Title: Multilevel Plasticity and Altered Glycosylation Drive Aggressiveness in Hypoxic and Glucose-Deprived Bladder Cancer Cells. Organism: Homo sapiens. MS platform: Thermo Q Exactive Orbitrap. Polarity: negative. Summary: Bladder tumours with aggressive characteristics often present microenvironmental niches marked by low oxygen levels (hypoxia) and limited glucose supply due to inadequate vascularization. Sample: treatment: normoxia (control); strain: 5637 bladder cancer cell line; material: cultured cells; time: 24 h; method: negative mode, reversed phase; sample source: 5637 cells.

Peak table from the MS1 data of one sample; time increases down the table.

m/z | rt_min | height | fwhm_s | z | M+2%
475.199 | 6.47 | 1.5e5 | 8 | - | -
257.998 | 6.47 | 1.1e5 | 9 | - | -
311.877 | 6.47 | 8.4e4 | 34 | - | -
281.856 | 6.47 | 7.4e4 | 59 | - | -
451.863 | 6.47 | 6.2e4 | 15 | - | -
195.139 | 6.50 | 5.1e5 | 7 | - | -
97.011 | 6.50 | 1.8e5 | 454 | - | -
235.171 | 6.50 | 1.6e5 | 7 | - | -
249.870 | 6.50 | 8.9e4 | 152 | - | -
229.181 | 6.50 | 7.0e4 | 9 | - | -
326.904 | 6.50 | 5.8e4 | 33 | - | -
187.873 | 6.52 | 1.0e5 | 82 | - | -
447.136 | 6.54 | 1.3e5 | 7 | - | -
227.166 | 6.54 | 1.3e5 | 20 | - | -
214.891 | 6.54 | 8.5e4 | 8 | - | -
191.862 | 6.54 | 6.7e4 | 93 | - | -
267.875 | 6.54 | 6.5e4 | 34 | - | -
174.970 | 6.56 | 7.3e4 | 7 | - | -
122.032 | 6.56 | 7.3e4 | 80 | - | -
163.872 | 6.56 | 5.3e4 | 17 | - | -
529.291 | 6.59 | 1.1e5 | 5 | - | -
502.272 | 6.59 | 1.0e5 | 5 | - | -
194.956 | 6.59 | 6.7e4 | 22 | - | -
242.916 | 6.59 | 5.7e4 | 17 | - | -
310.016 | 6.61 | 6.2e5 | 7 | - | -
433.013 | 6.61 | 5.3e5 | 8 | - | -
302.058 | 6.61 | 5.1e5 | 8 | - | -
271.105 | 6.61 | 4.5e5 | 7 | - | -
304.072 | 6.61 | 4.3e5 | 7 | - | -
337.035 | 6.61 | 4.1e5 | 7 | - | -
320.045 | 6.61 | 4.0e5 | 7 | - | -
417.041 | 6.61 | 3.8e5 | 8 | - | -
293.026 | 6.61 | 3.4e5 | 7 | - | -
353.037 | 6.61 | 3.4e5 | 7 | - | -
282.997 | 6.61 | 2.8e5 | 7 | - | -
355.070 | 6.61 | 2.5e5 | 7 | - | -
277.053 | 6.61 | 2.5e5 | 8 | - | -
271.192 | 6.61 | 2.1e5 | 7 | - | -
449.175 | 6.61 | 2.0e5 | 8 | - | -
312.013 | 6.61 | 1.9e5 | 7 | - | -
